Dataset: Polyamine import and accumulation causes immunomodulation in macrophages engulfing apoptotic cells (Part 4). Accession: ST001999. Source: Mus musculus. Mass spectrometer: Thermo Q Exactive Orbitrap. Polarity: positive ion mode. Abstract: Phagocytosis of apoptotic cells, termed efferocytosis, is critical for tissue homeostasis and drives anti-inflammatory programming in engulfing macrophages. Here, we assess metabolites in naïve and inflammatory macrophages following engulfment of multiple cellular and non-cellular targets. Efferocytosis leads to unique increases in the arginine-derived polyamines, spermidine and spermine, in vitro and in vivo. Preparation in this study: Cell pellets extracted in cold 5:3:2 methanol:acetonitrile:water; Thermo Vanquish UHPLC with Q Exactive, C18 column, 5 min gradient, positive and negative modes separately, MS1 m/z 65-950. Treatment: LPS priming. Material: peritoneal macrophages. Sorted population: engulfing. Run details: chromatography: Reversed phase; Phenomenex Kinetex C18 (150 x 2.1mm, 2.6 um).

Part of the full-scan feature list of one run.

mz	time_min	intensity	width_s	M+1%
83.061	0.02	2.0e7	2	-
90.526	0.06	8.3e6	1	-
110.020	0.08	1.2e7	4	-
98.513	0.08	1.1e7	5	-
76.040	0.08	6.1e6	4	-
90.526	0.11	9.2e6	10	-
110.020	0.12	1.2e7	6	-
76.040	0.12	6.0e6	3	-
170.096	0.17	3.3e6	4	-
74.097	0.25	5.6e6	4	-
102.034	0.26	1.2e7	5	-
110.020	0.26	1.1e7	17	-
90.526	0.26	9.3e6	4	-
83.061	0.28	1.8e7	1	-
74.097	0.29	5.4e6	3	-
102.034	0.30	1.3e7	5	0
170.096	0.31	3.5e6	8	-
98.513	0.32	9.6e6	4	-
90.526	0.32	8.9e6	4	-
76.040	0.34	6.1e6	3	-
98.513	0.34	9.8e6	7	-
90.526	0.39	8.2e6	3	-
76.040	0.39	6.1e6	4	-
74.097	0.41	6.0e6	12	-
90.526	0.44	7.7e6	1	-
98.512	0.48	9.8e6	4	-
90.526	0.48	9.7e6	3	-
170.096	0.48	3.5e6	15	-
76.040	0.52	5.5e6	1	-
74.097	0.55	5.6e6	2	-
102.034	0.55	1.3e7	3	-
98.512	0.55	1.2e7	3	-
102.034	0.58	4.0e7	3	0
90.526	0.58	3.7e7	2	-
98.512	0.58	3.3e7	2	-
110.020	0.58	3.1e7	2	-
182.985	0.58	2.2e7	2	4
154.990	0.58	1.9e7	2	3
113.964	0.58	1.8e7	2	2
94.046	0.58	1.3e7	1	-
141.959	0.58	9.1e6	2	2
131.974	0.58	6.5e6	2	2
79.019	0.58	6.1e6	3	-
159.969	0.58	5.9e6	2	2
89.507	0.58	3.3e6	2	-
172.956	0.58	2.5e6	2	3
110.522	0.58	2.3e6	2	-
70.013	0.58	2.2e6	2	-
109.023	0.58	2.0e6	2	11
97.515	0.58	1.7e6	2	13
83.061	0.58	2.3e7	3	-
139.018	0.58	5.3e6	3	4
97.992	0.58	5.2e6	3	-
81.521	0.58	4.9e6	1	-
229.098	0.58	3.6e6	2	25
102.536	0.58	3.5e6	3	-
116.002	0.58	1.7e6	3	-
343.144	0.58	1.7e6	2	21
82.538	0.59	1.2e7	2	-
151.035	0.59	7.9e6	2	3
123.041	0.59	7.5e6	2	3
128.019	0.59	2.8e6	2	10
95.044	0.59	2.0e6	2	-
83.537	0.59	1.7e6	2	-
125.986	0.59	1.3e7	3	3
146.165	0.59	9.2e6	1	9
143.997	0.59	7.5e6	3	2
112.087	0.59	5.5e6	2	5
81.521	0.59	5.4e6	3	-
90.977	0.59	2.3e6	1	-
91.028	0.59	2.3e6	3	-
167.013	0.60	1.6e7	3	-
99.532	0.60	1.4e7	3	-
147.113	0.60	3.3e6	3	5
88.024	0.60	2.9e6	4	-
203.223	0.60	2.3e6	2	-
288.921	0.61	9.6e6	2	4
220.934	0.61	8.5e6	2	-
193.973	0.61	2.4e6	2	-
152.947	0.61	2.0e6	2	-
158.964	0.61	5.3e7	1	-
111.039	0.61	1.3e7	3	-
185.115	0.61	5.4e6	3	8
356.908	0.61	4.5e6	2	-
424.896	0.61	4.0e6	2	7
492.883	0.61	2.8e6	2	8
560.870	0.61	2.2e6	2	-
628.858	0.61	1.9e6	1	-
696.845	0.61	1.7e6	1	-
770.849	0.62	1.7e7	2	13
906.824	0.62	7.6e6	1	15
668.868	0.62	7.1e6	1	8
736.855	0.62	6.0e6	1	13
600.881	0.62	5.4e6	1	12
974.812	0.62	4.1e6	1	-
872.830	0.62	3.0e6	1	-
940.818	0.62	2.0e6	1	-
703.363	0.62	1.7e6	1	-
226.951	0.62	2.6e8	2	3
90.977	0.62	1.9e8	2	1
158.964	0.62	8.4e7	2	-
362.925	0.62	6.1e7	2	6
430.913	0.62	5.5e7	2	6
294.938	0.62	4.2e7	2	4
498.900	0.62	3.6e7	2	8
566.887	0.62	3.1e7	2	8
634.874	0.62	2.7e7	2	10
702.862	0.62	2.3e7	2	11
838.837	0.62	1.4e7	2	13
105.043	0.62	9.0e6	3	4
378.899	0.62	7.0e6	2	6
446.887	0.62	5.8e6	2	-
804.843	0.62	5.1e6	1	10
310.912	0.62	5.1e6	2	-
514.874	0.62	4.2e6	2	-
676.855	0.62	3.4e6	1	-
175.119	0.62	3.3e6	2	-
744.843	0.62	3.0e6	1	-
710.849	0.62	2.9e6	1	17
582.861	0.62	2.8e6	2	-
642.861	0.62	2.5e6	1	-
650.848	0.62	2.5e6	2	-
778.836	0.62	2.4e6	1	-
812.829	0.62	2.3e6	1	-
718.835	0.62	2.3e6	2	-
786.823	0.62	2.1e6	1	-
846.824	0.62	2.0e6	1	-
608.868	0.62	2.0e6	1	-
880.817	0.62	1.8e6	1	-
669.370	0.62	1.8e6	1	-
242.925	0.63	2.3e7	2	4
106.951	0.63	4.8e6	2	-
300.904	0.63	4.0e6	2	-
692.833	0.63	3.8e6	1	-
174.938	0.63	3.3e6	2	-
760.820	0.63	2.9e6	1	-
132.003	0.63	2.9e6	2	-
436.879	0.63	2.5e6	1	-
368.891	0.63	2.1e6	1	-
504.866	0.63	1.7e6	1	-
629.860	0.63	1.7e6	1	-
663.854	0.63	1.7e6	1	-
322.886	0.63	1.7e6	1	-
595.866	0.63	1.6e6	1	-
352.897	0.63	2.2e7	1	-
420.884	0.63	1.8e7	1	-
488.871	0.63	1.1e7	1	-
556.859	0.63	7.4e6	1	-
354.894	0.63	6.6e6	1	-
422.881	0.63	5.1e6	1	-
624.846	0.63	4.4e6	1	-
232.917	0.63	4.4e6	2	-
368.871	0.63	3.4e6	1	-
490.868	0.63	3.4e6	1	-
436.858	0.63	2.6e6	1	-
558.856	0.63	2.4e6	1	-
189.160	0.63	1.9e6	3	-
504.845	0.63	1.6e6	1	-
90.977	0.64	1.6e8	2	-
216.922	0.64	1.0e8	1	2
82.946	0.64	2.4e7	1	-
232.896	0.64	1.5e7	1	-
284.909	0.64	1.4e7	2	-
148.935	0.64	1.2e7	1	-
274.881	0.64	1.2e7	1	-
342.868	0.64	1.1e7	1	-
410.855	0.64	9.8e6	1	-
276.878	0.64	7.4e6	1	-
344.865	0.64	7.3e6	1	-
412.852	0.64	6.1e6	1	-
234.893	0.64	5.0e6	1	-
286.907	0.64	4.2e6	2	-
150.932	0.64	3.5e6	2	-
290.875	0.64	1.9e6	1	-
80.949	0.64	7.6e7	4	-
206.894	0.64	2.7e7	1	-
208.891	0.64	1.7e7	1	-
96.922	0.64	1.1e7	2	-
264.852	0.64	8.3e6	1	-
266.849	0.64	8.3e6	1	-
261.087	0.64	7.5e6	2	8
280.091	0.64	7.3e6	1	-
392.795	0.64	4.7e6	1	-
222.868	0.64	4.5e6	1	-
188.176	0.64	4.0e6	1	-
324.807	0.64	3.2e6	1	-
224.865	0.64	3.0e6	1	-
322.810	0.64	2.9e6	1	-
98.919	0.64	2.8e6	2	-
210.888	0.64	2.7e6	1	-
283.069	0.64	2.7e6	2	-
268.846	0.64	2.5e6	1	-
296.065	0.64	2.3e6	1	-
384.763	0.64	1.7e6	1	-
326.804	0.64	1.6e6	1	-
203.052	0.65	1.4e8	2	7
219.026	0.65	1.3e7	1	6
225.034	0.65	9.1e6	1	-
83.061	0.65	8.0e6	1	-
239.106	0.65	5.0e6	2	8
